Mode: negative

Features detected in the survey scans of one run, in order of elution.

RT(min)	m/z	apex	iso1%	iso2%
18.41	183.018	1.7e1	-	-
18.41	129.881	1.0e1	-	-
18.42	103.923	2.3e1	-	-
18.43	162.990	1.6e1	-	-
18.43	352.854	2.2e1	-	-
18.44	379.788	1.7e1	-	-
18.44	219.873	8.1e0	-	-
18.45	263.873	3.7e1	-	-
18.45	336.870	1.2e1	-	-
18.46	105.940	1.4e1	-	-
18.46	160.892	1.2e1	-	-
18.49	172.867	9.2e0	-	-
18.50	173.873	3.8e1	-	-
18.50	183.013	1.7e1	-	-
18.50	469.787	1.6e1	-	-
18.52	424.782	1.3e1	-	-
18.52	178.983	1.1e1	-	-
18.53	162.893	1.9e1	-	-
18.54	103.924	1.8e1	-	-
18.54	162.986	1.7e1	-	-
18.54	129.890	9.0e0	-	-
18.55	570.705	1.3e1	-	-
18.55	145.934	1.3e1	-	-
18.56	161.894	1.0e1	-	-
18.58	190.930	4.4e1	-	-
18.58	105.936	8.1e0	-	-
18.59	150.913	1.1e1	-	-
18.59	164.899	9.1e0	-	-
18.60	174.881	1.9e1	-	-
18.60	469.794	1.1e1	-	-
18.60	334.784	1.2e1	-	-
18.60	156.898	1.2e1	-	-
18.61	116.932	1.9e1	-	-
18.61	159.896	1.2e1	-	-
18.62	263.870	2.9e1	-	-
18.62	178.979	1.4e1	-	-
18.63	134.989	1.2e1	-	-
18.65	158.898	8.1e0	-	-
18.67	145.939	1.1e1	-	-
18.67	570.715	8.9e0	-	-
18.68	206.981	1.8e1	-	-
18.69	174.877	1.7e1	-	-
18.69	172.873	1.0e1	-	-
18.71	307.856	1.7e1	-	-
18.71	152.901	2.3e1	-	-
18.71	183.018	1.7e1	-	-
18.73	174.885	2.0e1	-	-
18.74	162.990	1.4e1	-	-
18.74	145.935	1.3e1	-	-
18.76	146.943	3.1e1	-	-
18.76	162.898	2.6e1	-	-
18.79	129.885	1.1e1	-	-
18.81	162.894	1.9e1	-	-
18.82	146.944	3.3e1	-	-
18.83	469.771	1.0e1	-	-
18.84	137.011	5.3e1	-	-
18.85	217.861	2.7e1	-	-
18.87	118.996	1.1e1	-	-
18.88	218.868	1.3e1	-	-
18.91	173.876	2.8e1	-	-
18.91	134.991	1.6e1	-	-
18.92	263.873	2.4e1	-	-
18.92	250.852	8.1e0	-	-
18.93	103.921	1.3e1	-	-
18.94	134.987	1.5e1	-	-
18.94	178.979	1.1e1	-	-
18.94	145.932	9.1e0	-	-
18.95	307.856	1.3e1	-	-
18.95	161.894	8.1e0	-	-
18.96	150.917	8.6e0	-	-
18.97	137.011	5.3e1	-	-
18.97	152.899	1.4e1	-	-
18.99	146.942	2.9e1	-	-
18.99	159.898	1.1e1	-	-
18.99	469.782	9.1e0	-	-
19.01	218.876	1.6e1	-	-
19.03	174.888	1.4e1	-	-
19.04	156.900	1.1e1	-	-
19.07	102.951	3.7e1	-	-
19.07	134.992	1.4e1	-	-
19.08	162.897	2.5e1	-	-
19.08	262.854	1.1e1	-	-
19.09	206.978	2.0e1	-	-
19.11	190.934	2.2e1	-	-
19.11	263.872	1.9e1	-	-
19.12	178.984	1.5e1	-	-
19.14	146.944	2.4e1	-	-
19.14	174.881	1.4e1	-	-
19.16	158.895	1.1e1	-	-
19.19	164.897	1.0e1	-	-
19.20	173.877	2.0e1	-	-
19.20	150.918	9.1e0	-	-
19.20	190.930	2.3e1	-	-
19.23	160.899	1.1e1	-	-
19.24	156.896	1.2e1	-	-
19.26	160.896	1.8e1	-	-
19.26	161.897	9.1e0	-	-
19.27	146.940	2.0e1	-	-
19.28	116.930	2.1e1	-	-
19.29	145.934	1.3e1	-	-
19.30	162.990	1.3e1	-	-
19.30	156.901	1.0e1	-	-
19.31	190.934	2.1e1	-	-
19.31	162.896	1.9e1	-	-
19.33	116.934	1.4e1	-	-
19.35	159.896	1.6e1	-	-
19.36	206.974	2.6e1	-	-
19.36	161.882	9.1e0	-	-
19.38	217.860	1.1e1	-	-
19.39	146.944	2.6e1	-	-
19.41	103.922	1.4e1	-	-
19.42	152.902	9.1e0	-	-
19.44	156.897	1.1e1	-	-
19.46	145.933	1.0e1	-	-
